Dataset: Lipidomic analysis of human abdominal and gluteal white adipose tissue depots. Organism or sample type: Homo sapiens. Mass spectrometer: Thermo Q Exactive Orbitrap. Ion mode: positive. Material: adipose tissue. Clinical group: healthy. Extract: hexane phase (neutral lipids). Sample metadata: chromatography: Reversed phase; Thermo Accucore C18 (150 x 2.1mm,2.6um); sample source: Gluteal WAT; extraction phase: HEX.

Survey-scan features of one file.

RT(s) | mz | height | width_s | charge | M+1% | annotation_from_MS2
401 | 312.3269 | 1.8e6 | 16 | 1 | 20 |
409 | 433.3326 | 2.7e6 | 32 | 1 | 31 | C27H45O4+
409 | 455.3145 | 2.1e6 | 29 | 1 | 31 |
412 | 488.3961 | 9.6e6 | 32 | 1 | 30 | C27H54NO6+
412 | 516.4275 | 4.1e6 | 37 | 1 | 33 | C29H54O6 [M+NH4]+
415 | 493.3514 | 5.6e6 | 32 | 1 | 30 |
425 | 647.4240 | 2.0e6 | 11 | 1 | 46 |
436 | 492.4060 | 1.1e7 | 40 | 1 | 33 | C30H54NO4+
441 | 469.3302 | 2.3e7 | 37 | 1 | 32 |
441 | 485.3042 | 5.3e6 | 27 | 1 | 31 |
449 | 469.3657 | 2.6e6 | 13 | 1 | 34 |
452 | 429.3740 | 2.4e6 | 11 | 1 | 35 | C29H49O2+
457 | 447.3481 | 2.7e7 | 40 | 1 | 31 |
457 | 461.3639 | 2.9e6 | 35 | 1 | 31 | C29H49O4+
468 | 483.3459 | 3.2e6 | 32 | 1 | 31 |
484 | 516.4276 | 1.3e7 | 21 | 1 | 32 | C29H54O6 [M+NH4]+
484 | 521.3828 | 7.9e6 | 21 | 1 | 32 | C29H54O6 [M+Na]+
484 | 544.4588 | 3.9e6 | 21 | 1 | 34 | C31H58O6 [M+NH4]+
484 | 537.3568 | 2.4e6 | 21 | 1 | 34 |
489 | 429.3739 | 4.8e6 | 19 | 1 | 31 | C29H49O2+
502 | 553.3917 | 1.9e6 | 21 | 1 | 33 |
502 | 531.4094 | 1.9e6 | 21 | 1 | 33 |
508 | 950.8046 | 2.3e6 | 13 | 1 | 62 |
508 | 955.7597 | 1.8e6 | 13 | 1 | 66 |
518 | 1194.8227 | 5.1e6 | 11 | 1 | 79 |
558 | 544.4589 | 1.1e7 | 21 | 1 | 35 | C31H58O6 [M+NH4]+
558 | 549.4142 | 7.2e6 | 19 | 1 | 34 | C31H58O6 [M+Na]+
558 | 572.4900 | 2.8e6 | 19 | 1 | 35 | TG 30:0, C33H62O6 [M+NH4]+
558 | 565.3881 | 2.1e6 | 19 | 1 | 33 |
569 | 445.3690 | 3.0e6 | 16 | 1 | 32 | C29H49O3+
572 | 430.3814 | 1.4e7 | 13 | 1 | 28 |
572 | 429.3741 | 5.9e6 | 13 | - | - |
572 | 452.3637 | 5.6e6 | 16 | 1 | 31 |
585 | 385.3475 | 5.6e6 | 13 | 1 | 28 |
622 | 490.4271 | 3.8e6 | 16 | 1 | 36 | alpha-TOCHOPHERYL ACETATE, C31H52O3 [M+NH4]+
622 | 369.3526 | 1.7e6 | 13 | 1 | 31 |
635 | 685.4358 | 7.8e7 | 19 | 1 | 45 |
635 | 701.4101 | 1.1e7 | 21 | 1 | 47 |
635 | 726.4626 | 4.0e6 | 19 | 1 | 52 |
635 | 572.4893 | 2.4e6 | 19 | 1 | 32 | TG 30:0, C33H62O6 [M+NH4]+
638 | 663.4552 | 4.8e8 | 11 | 1 | 45 | Tris(2,4-di-tert-butylphenyl)phosphate, C42H63O4P [M+H]+
638 | 680.4809 | 3.3e8 | 11 | 1 | 46 |
638 | 708.5121 | 6.2e7 | 21 | 1 | 50 |
638 | 723.5111 | 1.7e7 | 11 | 1 | 51 |
638 | 764.5744 | 4.1e6 | 16 | 1 | 65 |
638 | 736.5429 | 1.7e6 | 16 | 1 | 58 |
641 | 694.4963 | 7.6e6 | 19 | 1 | 45 |
641 | 610.1853 | 6.7e6 | 13 | 1 | 51 |
649 | 608.5265 | 2.2e6 | 14 | 1 | 42 |
668 | 537.3966 | 1.9e7 | 16 | 1 | 35 |
668 | 532.4415 | 9.0e6 | 16 | 1 | 33 |
668 | 560.4724 | 3.4e6 | 16 | 1 | 37 |
668 | 515.4146 | 3.1e6 | 16 | - | - |
668 | 553.3706 | 2.6e6 | 16 | 1 | 33 |
705 | 684.2051 | 1.0e7 | 13 | 1 | 64 |
705 | 537.5373 | 9.8e6 | 13 | 1 | 37 |
705 | 559.5191 | 6.3e6 | 13 | 1 | 36 |
705 | 582.5952 | 1.8e6 | 13 | 1 | 40 |
719 | 610.5423 | 6.9e6 | 13 | 1 | 41 |
719 | 615.4975 | 5.4e6 | 13 | 1 | 41 |
721 | 679.4327 | 1.3e7 | 11 | 1 | 47 |
721 | 724.4905 | 6.6e6 | 11 | 1 | 50 |
721 | 717.3886 | 3.4e6 | 11 | 1 | 42 |
724 | 589.4821 | 5.6e6 | 13 | 1 | 38 | C35H66O5 [M+Na]+
724 | 584.5268 | 3.8e6 | 13 | 1 | 41 | DG 32:1, C35H66O5 [M+NH4]+
727 | 563.4665 | 1.7e6 | 11 | 1 | 40 |
729 | 383.2051 | 3.6e6 | 185 | 1 | 19 |
732 | 636.5580 | 1.1e7 | 13 | 1 | 43 | DG 36:3, C39H70O5 [M+NH4]+
732 | 641.5132 | 7.4e6 | 13 | 1 | 43 |
737 | 610.5426 | 9.0e6 | 13 | 1 | 42 |
737 | 615.4978 | 7.5e6 | 13 | 1 | 39 |
740 | 624.2381 | 8.5e6 | 13 | 1 | 63 |
778 | 548.5055 | 4.7e7 | 13 | 1 | 39 |
778 | 569.4346 | 1.4e7 | 13 | 1 | 39 |
778 | 576.5364 | 4.0e6 | 13 | 1 | 40 | Cer 37:3;O2, C37H69NO3 [M+H]+
778 | 553.4604 | 3.8e6 | 13 | 1 | 39 |
778 | 475.4160 | 3.5e6 | 13 | 1 | 33 |
780 | 758.2237 | 7.8e6 | 13 | 1 | 70 |
801 | 565.5681 | 1.9e7 | 13 | 1 | 39 |
801 | 587.5499 | 8.4e6 | 13 | 1 | 39 |
801 | 610.6260 | 2.4e6 | 13 | 1 | 40 |
804 | 638.5732 | 1.8e7 | 11 | 1 | 45 | DG 36:2, C39H72O5 [M+NH4]+
804 | 643.5283 | 1.4e7 | 11 | 1 | 41 |
804 | 659.5019 | 2.2e6 | 11 | 1 | 44 | C39H72KO5+
804 | 339.2898 | 1.7e6 | 16 | 1 | 21 | C21H39O3+
807 | 628.5527 | 2.6e6 | 32 | 1 | 43 | TG 34:0, C37H70O6 [M+NH4]+
807 | 662.5729 | 1.9e6 | 13 | 1 | 48 | C41H76NO5+
807 | 667.5284 | 1.6e6 | 13 | 1 | 43 |
809 | 617.5130 | 2.1e7 | 11 | 1 | 41 | C37H70NaO5+
809 | 612.5579 | 1.7e7 | 13 | 1 | 40 | DG 34:1, C37H70O5 [M+NH4]+
809 | 633.4867 | 3.2e6 | 11 | 1 | 39 | C37H70KO5+
809 | 577.5200 | 1.6e6 | 13 | 1 | 42 | C37H69O4+
817 | 698.2566 | 1.4e7 | 11 | 1 | 66 |
817 | 591.4976 | 2.0e6 | 13 | 1 | 43 |
825 | 685.5394 | 2.7e6 | 21 | 1 | 45 | C41H74O6 [M+Na]+
828 | 680.5841 | 8.1e6 | 16 | 1 | 46 | TG 38:2, C41H74O6 [M+NH4]+
828 | 391.2851 | 6.0e6 | 287 | 1 | 26 |
828 | 654.5686 | 5.5e6 | 24 | 1 | 46 | TG 36:1, C39H72O6 [M+NH4]+
836 | 706.5996 | 3.7e6 | 27 | 1 | 48 | TG 40:3, C43H76O6 [M+NH4]+
836 | 578.5888 | 3.2e6 | 11 | 1 | 40 | C38H76NO2+
836 | 711.5551 | 2.3e6 | 19 | 1 | 47 |
839 | 659.5242 | 1.9e6 | 40 | 1 | 47 |
850 | 832.2419 | 4.4e6 | 11 | 1 | 75 |
852 | 647.4605 | 2.0e8 | 13 | 1 | 46 |
852 | 680.5833 | 4.1e6 | 13 | 1 | 48 | TG 38:2, C41H74O6 [M+NH4]+
884 | 413.2672 | 4.1e6 | 139 | 1 | 27 |
887 | 772.2755 | 1.1e7 | 11 | 1 | 74 |
890 | 656.5838 | 6.0e6 | 19 | 1 | 41 | TG 36:0, C39H74O6 [M+NH4]+
890 | 687.5549 | 5.5e6 | 49 | 1 | 46 | C41H76O6 [M+Na]+
890 | 661.5395 | 3.8e6 | 19 | 1 | 45 | C39H74NaO6+
895 | 593.5995 | 6.3e6 | 13 | 1 | 41 |
895 | 615.5814 | 3.1e6 | 13 | 1 | 41 |
898 | 632.6357 | 3.0e6 | 13 | 1 | 49 | C42H82NO2+
906 | 708.6153 | 1.6e7 | 30 | 1 | 47 | TG 40:2, C43H78O6 [M+NH4]+
906 | 713.5705 | 9.8e6 | 30 | 1 | 47 | C43H78NaO6+
906 | 729.5450 | 2.2e6 | 30 | 1 | 44 | C43H78KO6+
908 | 906.2611 | 2.2e6 | 14 | 1 | 86 |
914 | 739.5860 | 6.8e6 | 27 | 1 | 49 |
916 | 734.6307 | 1.1e7 | 24 | 1 | 49 | TG 42:3, C45H80O6 [M+NH4]+
916 | 760.6463 | 5.5e6 | 22 | 1 | 53 | TG 44:4, C47H82O6 [M+NH4]+
916 | 765.6018 | 3.4e6 | 24 | 1 | 53 |
916 | 755.5604 | 1.6e6 | 24 | 1 | 50 |
922 | 682.5997 | 9.5e6 | 46 | 1 | 45 | TG 38:1, C41H76O6 [M+NH4]+
922 | 606.6199 | 5.0e6 | 14 | 1 | 46 | C40H80NO2+
922 | 628.6018 | 1.9e6 | 14 | 1 | 45 |
927 | 786.6624 | 3.7e6 | 22 | 1 | 52 | TG 46:5, C49H84O6 [M+NH4]+
927 | 791.6179 | 2.4e6 | 24 | 1 | 55 |
930 | 696.6154 | 1.7e6 | 41 | 1 | 48 | TG 39:1, C42H78O6 [M+NH4]+
946 | 722.6314 | 1.7e6 | 35 | 1 | 47 | TG 41:2, C44H80O6 [M+NH4]+
949 | 846.2949 | 7.2e6 | 11 | 1 | 83 |
960 | 620.6352 | 1.8e6 | 13 | 1 | 45 | C41H82NO2+
965 | 715.5857 | 2.3e7 | 19 | 1 | 47 | C43H80O6 [M+Na]+
965 | 731.5597 | 4.6e6 | 19 | 1 | 45 |
965 | 980.2792 | 1.8e6 | 13 | 1 | 92 |
968 | 710.6306 | 5.1e7 | 38 | 1 | 49 | TG 40:1, C43H80O6 [M+NH4]+
970 | 684.6149 | 3.2e7 | 19 | 1 | 45 | TG 38:0, C41H78O6 [M+NH4]+
970 | 689.5702 | 1.1e7 | 19 | 1 | 46 | C41H78NaO6+
970 | 867.7054 | 5.7e6 | 24 | 1 | 62 |
970 | 705.5442 | 2.1e6 | 16 | 1 | 47 |
973 | 862.7502 | 8.1e6 | 22 | 1 | 57 | C53H100NO7+
973 | 812.6774 | 3.0e6 | 21 | 1 | 60 | C51H86O6 [M+NH4]+
973 | 739.6606 | 2.9e6 | 35 | 1 | 22 | C44H87N2O6+
976 | 764.6708 | 1.2e7 | 35 | - | - |
976 | 914.7815 | 5.1e6 | 30 | 1 | 68 |
976 | 836.7344 | 3.6e6 | 22 | 1 | 60 |
976 | 919.7369 | 3.6e6 | 30 | 1 | 66 |
976 | 841.6889 | 2.4e6 | 24 | 1 | 57 |
976 | 838.6927 | 2.2e6 | 38 | 1 | 56 |
984 | 736.6461 | 9.1e7 | 27 | 1 | 50 |
984 | 741.6011 | 3.0e7 | 27 | 1 | 49 |
984 | 888.7659 | 1.0e7 | 35 | 1 | 60 | C55H102NO7+
984 | 893.7213 | 6.7e6 | 40 | 1 | 63 | C55H98NaO7+
984 | 757.5753 | 6.3e6 | 30 | 1 | 53 |
984 | 765.6779 | 4.1e6 | 32 | 1 | 25 | C46H89N2O6+
987 | 798.6612 | 2.6e6 | 14 | 1 | 51 | C50H88NO6+
989 | 788.6773 | 5.6e7 | 16 | 1 | 55 | TG 46:4, C49H86O6 [M+NH4]+
989 | 793.6324 | 2.0e7 | 16 | 1 | 53 | C49H86NaO6+
989 | 809.6073 | 4.8e6 | 16 | 1 | 49 |
995 | 762.6616 | 6.1e7 | 38 | 1 | 52 | TG 44:3, C47H84O6 [M+NH4]+
995 | 783.5914 | 4.7e6 | 38 | 1 | 53 |
997 | 814.6930 | 3.4e7 | 22 | 1 | 56 | TG 48:5, C51H88O6 [M+NH4]+
997 | 767.6168 | 2.1e7 | 38 | 1 | 53 | C47H84NaO6+
997 | 634.6508 | 3.8e6 | 13 | 1 | 50 | C42H84NO2+
1000 | 819.6481 | 1.3e7 | 24 | 1 | 54 | C51H88NaO6+
1000 | 835.6229 | 3.3e6 | 24 | 1 | 53 |
1003 | 812.6774 | 2.8e6 | 16 | 1 | 59 | C51H86O6 [M+NH4]+
1003 | 864.7088 | 1.9e6 | 22 | 1 | 57 |
1005 | 920.3122 | 5.2e6 | 11 | 1 | 87 |
1008 | 724.6462 | 9.3e6 | 22 | 1 | 49 | TG 41:1, C44H82O6 [M+NH4]+
1008 | 729.6016 | 4.4e6 | 22 | 1 | 47 | C44H82NaO6+
1011 | 776.6774 | 7.1e6 | 46 | 1 | 54 | TG 45:3, C48H86O6 [M+NH4]+
1011 | 698.6304 | 4.0e6 | 19 | 1 | 45 | C42H84NO6+
1011 | 781.6330 | 3.4e6 | 27 | 1 | 51 |
1011 | 536.4387 | 2.1e6 | 16 | 1 | 43 |
1011 | 703.5859 | 1.7e6 | 19 | 1 | 52 | C42H80NaO6+
1014 | 755.6173 | 4.0e6 | 32 | 1 | 52 | C46H84O6 [M+Na]+
1016 | 1054.2986 | 1.7e6 | 11 | 1 | 93 |
1019 | 750.6620 | 8.7e6 | 38 | 1 | 50 | TG 43:2, C46H84O6 [M+NH4]+
1022 | 897.7496 | 5.1e6 | 37 | 1 | 53 |
1022 | 699.5971 | 4.9e6 | 14 | 1 | 49 |
1022 | 869.7215 | 4.3e6 | 37 | 1 | 58 | C53H98NaO7+
1022 | 897.6954 | 3.5e6 | 16 | 1 | 66 | C57H94O6 [M+Na]+
1022 | 721.5791 | 2.8e6 | 14 | 1 | 50 |
1024 | 845.6640 | 6.9e6 | 38 | 1 | 57 | C53H90O6 [M+Na]+
1024 | 866.7781 | 4.5e6 | 43 | 1 | 52 |
1024 | 871.6797 | 4.3e6 | 27 | 1 | 58 |
1024 | 871.7347 | 2.7e6 | 16 | 1 | 55 |
1024 | 807.6487 | 1.8e6 | 24 | 1 | 52 |
1024 | 861.6379 | 1.7e6 | 38 | 1 | 59 |
1027 | 840.7085 | 1.9e7 | 54 | 1 | 58 | TG 50:6, C53H90O6 [M+NH4]+
1030 | 921.7524 | 8.4e6 | 19 | 1 | 60 |
1032 | 916.7974 | 1.9e7 | 19 | 1 | 56 |
1032 | 802.6927 | 5.2e6 | 37 | 1 | 56 | TG 47:4, C50H88O6 [M+NH4]+
1032 | 838.7494 | 2.4e6 | 24 | 1 | 53 |
1035 | 769.6327 | 3.3e7 | 34 | 1 | 55 |
1035 | 785.6076 | 6.3e6 | 34 | 1 | 49 |
1035 | 759.5914 | 5.3e6 | 18 | 1 | 46 |
1038 | 738.6623 | 3.0e8 | 18 | 1 | 50 |
1038 | 743.6173 | 3.1e7 | 18 | 1 | 49 |
1038 | 866.7242 | 1.6e7 | 34 | 1 | 60 | TG 52:7, C55H92O6 [M+NH4]+
1038 | 895.7369 | 1.3e7 | 21 | 1 | 58 |
1038 | 828.7080 | 3.0e6 | 50 | 1 | 58 | TG 49:5, C52H90O6 [M+NH4]+
1038 | 521.4579 | 2.7e6 | 16 | 1 | 40 |
1040 | 890.7817 | 4.3e7 | 18 | 1 | 60 | C55H100O7 [M+NH4]+
1040 | 795.6480 | 3.2e7 | 29 | 1 | 55 | C49H88O6 [M+Na]+
1040 | 493.4261 | 2.7e6 | 16 | 1 | 30 |
1040 | 826.6915 | 1.9e6 | 13 | 1 | 65 |
1040 | 738.7314 | 1.8e6 | 18 | 1 | 51 |
1043 | 790.6931 | 4.1e8 | 24 | 1 | 55 | TG 46:3, C49H88O6 [M+NH4]+
1043 | 892.7399 | 1.5e7 | 42 | 1 | 68 | TG 54:8, C57H94O6 [M+NH4]+
1043 | 811.6233 | 7.2e6 | 29 | 1 | 52 |
1043 | 495.4425 | 1.7e6 | 13 | - | - |
1046 | 712.6465 | 1.3e8 | 13 | 1 | 47 | TG 40:0, C43H82O6 [M+NH4]+
1046 | 717.6015 | 1.0e7 | 16 | 1 | 44 | C43H82O6 [M+Na]+
1046 | 467.4106 | 2.3e6 | 18 | 1 | 35 |
1046 | 834.7188 | 2.0e6 | 34 | 1 | 50 |
1046 | 519.4420 | 1.9e6 | 26 | 1 | 34 |
1046 | 439.3790 | 1.9e6 | 21 | 1 | 30 |
1046 | 764.6212 | 1.7e6 | 32 | 1 | 51 |
1046 | 465.3947 | 1.6e6 | 32 | 1 | 38 |
1048 | 764.6778 | 3.9e8 | 29 | 1 | 53 |
1048 | 816.7088 | 3.7e8 | 29 | 1 | 56 |
1048 | 864.7660 | 9.4e6 | 43 | 1 | 53 | C53H102NO7+
1048 | 800.6772 | 8.9e6 | 13 | 1 | 55 | C50H90NO6+
1048 | 771.6396 | 4.9e6 | 37 | 1 | 22 |
1048 | 491.4106 | 1.8e6 | 24 | 1 | 32 |
1051 | 821.6637 | 2.9e7 | 34 | 1 | 55 |
1051 | 837.6398 | 5.9e6 | 34 | 1 | 59 |
1051 | 816.6292 | 2.1e6 | 31 | 1 | 59 |
1053 | 994.3309 | 4.2e6 | 11 | 1 | 76 |
1053 | 854.7247 | 2.4e6 | 55 | 1 | 66 | TG 51:6, C54H92O6 [M+NH4]+
1056 | 842.7244 | 2.1e8 | 29 | 1 | 59 | TG 50:5, C53H92O6 [M+NH4]+
1056 | 880.7177 | 2.6e7 | 13 | 1 | 61 |
1056 | 904.7960 | 2.6e6 | 26 | 1 | 65 |
1056 | 885.6707 | 2.1e6 | 10 | 1 | 62 |
1064 | 868.7402 | 1.8e8 | 42 | 1 | 60 |
1064 | 860.7342 | 2.0e6 | 24 | 1 | 68 |
1064 | 1128.3165 | 1.7e6 | 10 | 1 | 109 |
1067 | 847.6796 | 2.1e7 | 32 | 1 | 54 | C53H92NaO6+
1067 | 918.7555 | 1.2e7 | 34 | 1 | 68 | C59H100NO6+
1067 | 863.6540 | 4.5e6 | 32 | 1 | 57 |
1067 | 878.7802 | 2.1e6 | 37 | 1 | 68 |
1069 | 778.6937 | 4.9e7 | 31 | - | - | TG 45:2, C48H88O6 [M+NH4]+
1069 | 840.7092 | 1.5e7 | 13 | 1 | 61 | TG 50:6, C53H90O6 [M+NH4]+
1069 | 845.6672 | 1.9e6 | 13 | 1 | 66 |
1074 | 894.7559 | 1.3e8 | 37 | 1 | 63 |
1074 | 752.6779 | 4.9e7 | 16 | 1 | 52 | TG 43:1, C46H86O6 [M+NH4]+
1077 | 804.7094 | 5.9e7 | 24 | 1 | 56 | TG 47:3, C50H90O6 [M+NH4]+
1077 | 830.7245 | 3.1e7 | 34 | 1 | 59 | TG 49:4, C52H92O6 [M+NH4]+
1077 | 779.6971 | 2.6e7 | 31 | 1 | 31 |
1077 | 899.7108 | 1.8e7 | 29 | 1 | 66 |
1077 | 809.6647 | 8.5e6 | 18 | 1 | 56 |
1077 | 920.8247 | 8.4e6 | 26 | 1 | 58 |
1077 | 944.7714 | 8.1e6 | 24 | 1 | 67 | TG 58:10, C61H98O6 [M+NH4]+
1077 | 757.6332 | 7.1e6 | 18 | 1 | 47 |
1077 | 915.6848 | 4.6e6 | 26 | 1 | 64 |
1077 | 835.6802 | 4.4e6 | 24 | 1 | 56 | C52H92O6 [M+Na]+
1080 | 726.6622 | 1.8e7 | 13 | 1 | 47 | TG 41:0, C44H84O6 [M+NH4]+
1080 | 783.6490 | 7.1e6 | 29 | 1 | 54 | C48H88O6 [M+Na]+
1080 | 923.7726 | 5.7e6 | 31 | 1 | 58 |
1080 | 731.6180 | 2.7e6 | 13 | 1 | 47 |
1085 | 873.6953 | 2.1e7 | 34 | 1 | 59 |
1085 | 889.6699 | 4.6e6 | 34 | 1 | 63 |
1085 | 886.7485 | 2.4e6 | 31 | - | - |
1088 | 856.7403 | 1.9e7 | 31 | 1 | 61 | TG 51:5, C54H94O6 [M+NH4]+
1088 | 892.7977 | 1.7e7 | 24 | 1 | 64 | C55H106NO7+
1088 | 925.7260 | 3.4e6 | 18 | 1 | 63 |
1088 | 861.6961 | 2.9e6 | 16 | 1 | 55 |
1090 | 896.7636 | 2.9e7 | 37 | 1 | 32 |
1090 | 918.8128 | 1.5e7 | 39 | 1 | 60 |
1095 | 823.6793 | 5.0e7 | 31 | 1 | 55 |
1095 | 882.7550 | 1.1e7 | 16 | 1 | 58 | TG 53:6, C56H96O6 [M+NH4]+
1095 | 839.6530 | 9.2e6 | 26 | 1 | 56 |
1095 | 891.6684 | 3.8e6 | 18 | - | - |
1095 | 866.7786 | 2.8e6 | 24 | 1 | 57 |
1095 | 862.7497 | 2.5e6 | 13 | 1 | 67 |
1095 | 880.7404 | 2.3e6 | 26 | - | - |
1098 | 797.6643 | 3.5e7 | 16 | 1 | 51 |
1098 | 813.6387 | 5.5e6 | 13 | 1 | 57 |
1098 | 575.5051 | 3.2e6 | 10 | 1 | 36 |
1101 | 792.7095 | 8.3e8 | 29 | 1 | 55 |
1101 | 547.4731 | 5.8e6 | 29 | 1 | 38 | C35H63O4+
1101 | 793.6358 | 3.4e6 | 29 | - | - |
1101 | 932.8317 | 2.4e6 | 13 | 1 | 67 |
1101 | 917.6802 | 2.0e6 | 21 | 1 | 77 |
1103 | 850.6979 | 1.5e7 | 42 | - | - |
1103 | 836.7360 | 3.8e6 | 13 | 1 | 58 |
1103 | 844.8485 | 1.9e6 | 34 | 1 | 57 |
1106 | 818.7249 | 1.2e9 | 31 | 1 | 57 |
1106 | 844.7401 | 9.3e8 | 34 | 1 | 59 | TG 50:4, C53H94O6 [M+NH4]+
1106 | 766.6937 | 5.6e8 | 16 | 1 | 53 | TG 44:1, C47H88O6 [M+NH4]+
1106 | 521.4577 | 6.4e6 | 24 | 1 | 35 | C33H61O4+
1106 | 819.6476 | 4.7e6 | 29 | 1 | 25 |
1106 | 549.4898 | 4.3e6 | 10 | 1 | 36 |
1106 | 519.4416 | 3.5e6 | 29 | 1 | 46 | C33H60O5 [M+H-H2O]+
1106 | 601.5212 | 1.8e6 | 16 | 1 | 37 |
1109 | 771.6483 | 1.6e7 | 16 | 1 | 54 | C47H88O6 [M+Na]+
1109 | 818.7883 | 4.7e6 | 29 | 1 | 60 |
1109 | 493.4259 | 3.9e6 | 26 | 1 | 35 | C31H57O4+
1109 | 906.8090 | 3.7e6 | 13 | 1 | 51 |
1109 | 766.6206 | 3.1e6 | 16 | 1 | 56 |
1109 | 573.4886 | 2.6e6 | 21 | 1 | 34 |
1109 | 766.7506 | 2.6e6 | 13 | 1 | 48 |
1111 | 818.6621 | 6.0e6 | 29 | 1 | 69 |
1111 | 787.6239 | 2.2e6 | 16 | 1 | 55 |
1114 | 818.6442 | 7.3e6 | 31 | - | - |
1114 | 792.6333 | 5.7e6 | 29 | - | - |
1114 | 495.4423 | 3.9e6 | 13 | 1 | 39 |
1114 | 545.4580 | 1.7e6 | 24 | 1 | 46 |
1114 | 970.7864 | 1.6e6 | 18 | 1 | 86 | C63H104NO6+
1116 | 870.7557 | 7.7e8 | 39 | 1 | 61 | TG 52:5, C55H96O6 [M+NH4]+
1116 | 740.6777 | 2.1e8 | 16 | 1 | 51 |
1116 | 745.6325 | 8.1e6 | 13 | 1 | 42 |
1116 | 467.4106 | 3.4e6 | 24 | 1 | 29 | C29H55O4+
1116 | 844.8079 | 3.3e6 | 37 | 1 | 68 |
1116 | 523.4732 | 2.4e6 | 10 | 1 | 49 |
1116 | 871.8296 | 2.4e6 | 37 | - | - |
1119 | 870.8445 | 4.6e6 | 37 | - | - |
1119 | 944.7676 | 1.9e6 | 10 | 1 | 72 |
1119 | 587.5546 | 1.8e6 | 13 | 1 | 49 |
1124 | 914.7823 | 2.3e6 | 34 | 1 | 72 |
1127 | 896.7711 | 7.8e8 | 18 | 1 | 62 | TG 54:6, C57H98O6 [M+NH4]+
1127 | 849.6952 | 2.9e7 | 39 | - | - | C53H94NaO6+
1127 | 901.7260 | 2.8e7 | 18 | 1 | 59 | C57H98O6 [M+Na]+
1127 | 917.7028 | 4.7e6 | 18 | 1 | 61 |
1127 | 866.6769 | 2.6e6 | 37 | - | - |
1127 | 969.7185 | 1.7e6 | 34 | - | - |
1129 | 946.7868 | 2.9e7 | 21 | 1 | 70 |
1129 | 908.7722 | 5.1e6 | 34 | 1 | 77 | TG 55:7, C58H98O6 [M+NH4]+
1129 | 888.7669 | 5.1e6 | 18 | 1 | 65 | C55H98O7 [M+NH4]+
1129 | 896.8443 | 2.8e6 | 21 | 1 | 68 |
1132 | 752.6733 | 1.6e6 | 18 | 1 | 60 | TG 43:1, C46H86O6 [M+NH4]+
1135 | 891.6865 | 5.2e6 | 29 | 1 | 69 |
1135 | 972.8008 | 4.0e6 | 21 | 1 | 69 | TG 60:10, C63H102O6 [M+NH4]+
1135 | 871.8471 | 3.1e6 | 37 | - | - |
1135 | 871.6882 | 2.1e6 | 34 | - | - |
1137 | 806.7252 | 2.1e8 | 26 | 1 | 55 | TG 47:2, C50H92O6 [M+NH4]+
1137 | 875.7105 | 3.0e7 | 37 | 1 | 59 | C55H96O6 [M+Na]+
1137 | 868.7402 | 2.9e7 | 13 | 1 | 58 | TG 52:6, C55H94O6 [M+NH4]+
1137 | 811.6808 | 1.0e7 | 23 | 1 | 59 | C50H92O6 [M+Na]+
1137 | 870.8252 | 3.8e6 | 39 | - | - |
1137 | 943.6989 | 2.0e6 | 24 | 1 | 79 |
1137 | 853.7322 | 1.8e6 | 34 | - | - |
1140 | 920.7712 | 8.3e7 | 16 | 1 | 65 |
1140 | 925.7258 | 3.7e6 | 16 | 1 | 70 |
1142 | 832.7408 | 2.7e8 | 21 | 1 | 59 | TG 49:3, C52H94O6 [M+NH4]+
1142 | 780.7095 | 1.3e8 | 16 | 1 | 52 | TG 45:1, C48H90O6 [M+NH4]+
1142 | 837.6955 | 1.4e7 | 18 | 1 | 64 |
1142 | 785.6637 | 7.0e6 | 16 | 1 | 46 | C48H90NaO6+
1142 | 853.6686 | 2.1e6 | 18 | 1 | 48 | C52H94KO6+
1145 | 912.7634 | 2.6e6 | 13 | 1 | 61 |
1145 | 804.7804 | 2.4e6 | 13 | 1 | 55 |
1148 | 858.7561 | 1.5e8 | 29 | 1 | 60 | TG 51:4, C54H96O6 [M+NH4]+
1148 | 884.7714 | 7.9e7 | 18 | 1 | 62 |
1148 | 863.7114 | 8.1e6 | 23 | 1 | 60 | C54H96O6 [M+Na]+
1148 | 900.7905 | 7.9e6 | 18 | - | - |
1148 | 903.7335 | 6.0e6 | 37 | 1 | 34 |
1148 | 889.7280 | 3.7e6 | 16 | 1 | 68 |
1150 | 948.8022 | 6.6e7 | 13 | 1 | 71 |
1150 | 754.6936 | 3.9e7 | 13 | 1 | 52 | TG 43:0, C46H88O6 [M+NH4]+
1150 | 934.7872 | 3.5e6 | 16 | 1 | 78 | TG 57:8, C60H100O6 [M+NH4]+
1150 | 953.7556 | 3.2e6 | 13 | 1 | 77 |
1150 | 759.6503 | 1.9e6 | 13 | 1 | 76 | C46H88NaO6+
1153 | 922.7868 | 3.1e8 | 16 | 1 | 64 | TG 56:7, C59H100O6 [M+NH4]+
1153 | 927.7419 | 1.2e7 | 21 | 1 | 72 |
1153 | 910.7868 | 6.7e6 | 23 | - | - | TG 55:6, C58H100O6 [M+NH4]+
1153 | 943.7164 | 2.6e6 | 16 | - | - |
1153 | 921.8309 | 1.7e6 | 16 | - | - |
1155 | 919.6974 | 3.7e6 | 13 | 1 | 57 |
1158 | 851.7105 | 5.6e7 | 16 | 1 | 58 | C53H96O6 [M+Na]+
1158 | 846.6716 | 1.5e7 | 29 | 1 | 66 |
1158 | 846.6901 | 1.4e7 | 13 | 1 | 60 |
1158 | 867.6834 | 7.8e6 | 13 | 1 | 53 |
1158 | 847.6504 | 4.0e6 | 31 | - | - |
1158 | 847.8919 | 1.6e6 | 21 | - | - |
1161 | 846.7564 | 2.2e9 | 31 | 1 | 58 | TG 50:3, C53H96O6 [M+NH4]+
1161 | 575.5044 | 9.3e6 | 18 | 1 | 38 |
1161 | 547.4733 | 8.5e6 | 24 | 1 | 42 | C35H63O4+
1163 | 841.6675 | 2.7e6 | 34 | - | - |
1163 | 603.5350 | 2.3e6 | 16 | - | - | C39H72O5 [M+H-H2O]+
1166 | 872.7712 | 1.8e9 | 16 | 1 | 62 |
1166 | 820.7410 | 1.4e9 | 31 | 1 | 56 | TG 48:2, C51H94O6 [M+NH4]+
1166 | 825.6954 | 2.3e7 | 18 | 1 | 57 | C51H94O6 [M+Na]+
1169 | 820.6767 | 7.8e6 | 18 | - | - |
1169 | 601.5191 | 3.2e6 | 21 | - | - | C39H70O5 [M+H-H2O]+
1169 | 820.8676 | 1.9e6 | 29 | - | - |
1171 | 521.4577 | 7.7e6 | 24 | 1 | 34 | C33H61O4+
1171 | 602.5237 | 2.1e6 | 16 | - | - |
1174 | 794.7251 | 6.2e8 | 16 | 1 | 55 |
1174 | 846.8231 | 8.3e6 | 16 | 1 | 65 |
1174 | 549.4889 | 7.6e6 | 21 | 1 | 38 |
1174 | 898.8603 | 4.6e6 | 21 | 1 | 58 |
1174 | 829.7297 | 3.2e6 | 13 | - | - | C53H97O6+
1174 | 495.4415 | 3.1e6 | 26 | - | - | C31H59O4+
1174 | 577.5207 | 2.9e6 | 13 | 1 | 52 |
1174 | 848.8462 | 2.1e6 | 24 | - | - |
1176 | 898.7867 | 9.9e8 | 24 | 1 | 64 | TG 54:5, C57H100O6 [M+NH4]+
1176 | 903.7424 | 1.3e7 | 39 | 1 | 75 | C57H100O6 [M+Na]+
1176 | 799.6790 | 8.3e6 | 21 | 1 | 59 |
1176 | 573.4889 | 3.4e6 | 24 | 1 | 44 |
